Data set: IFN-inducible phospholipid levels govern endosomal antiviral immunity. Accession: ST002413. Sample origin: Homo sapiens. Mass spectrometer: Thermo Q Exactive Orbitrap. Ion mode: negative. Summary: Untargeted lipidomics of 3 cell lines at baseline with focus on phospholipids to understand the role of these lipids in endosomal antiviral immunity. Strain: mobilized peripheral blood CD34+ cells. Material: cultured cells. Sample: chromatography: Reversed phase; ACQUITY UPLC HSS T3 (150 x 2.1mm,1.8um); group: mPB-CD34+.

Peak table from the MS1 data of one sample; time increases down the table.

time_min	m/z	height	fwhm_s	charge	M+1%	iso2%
15.83	265.218	4.1e3	7	-	-	-
15.84	270.088	5.3e3	51	-	-	-
15.84	195.103	4.0e3	26	-	-	-
15.87	150.067	1.6e4	7	-	-	-
15.87	169.062	3.7e3	14	-	-	-
15.89	170.118	3.7e3	12	-	-	-
15.90	152.035	3.8e3	7	-	-	-
15.90	311.170	4.7e3	6	-	-	-
15.91	188.083	4.1e3	20	-	-	-
15.91	232.894	3.9e3	6	-	-	-
15.91	193.098	3.9e3	5	-	-	-
15.93	284.917	3.8e3	6	-	-	-
15.94	232.062	3.9e3	20	-	-	-
15.96	328.986	9.2e3	30	-	-	-
15.96	216.125	5.0e3	18	-	-	-
15.97	150.067	1.9e4	4	-	-	-
15.97	280.238	4.0e3	7	-	-	-
15.98	352.947	5.5e3	32	-	-	-
15.98	212.104	4.2e3	63	-	-	-
15.99	210.067	5.5e3	44	-	-	-
16.00	271.086	5.9e3	22	-	-	-
16.00	506.904	3.9e3	4	-	-	-
16.01	325.313	3.7e3	12	-	-	-
16.02	285.933	5.8e3	53	-	-	-
16.02	280.852	5.5e3	19	-	-	-
16.02	345.017	5.3e3	24	-	-	-
16.02	338.837	4.6e3	20	-	-	-
16.02	283.257	3.7e3	7	-	-	-
16.02	340.918	5.0e3	17	-	-	-
16.02	282.209	4.1e3	8	-	-	-
16.02	241.871	3.9e3	4	-	-	-
16.04	181.947	1.0e4	56	-	-	-
16.04	221.082	4.0e3	34	-	-	-
16.05	367.937	5.8e3	34	-	-	-
16.07	270.944	6.1e3	36	-	-	-
16.09	362.856	4.2e3	28	-	-	-
16.10	237.187	4.6e3	24	-	-	-
16.10	223.083	4.0e3	12	-	-	-
16.10	255.161	4.0e3	35	-	-	-
16.11	150.067	1.6e4	7	-	-	-
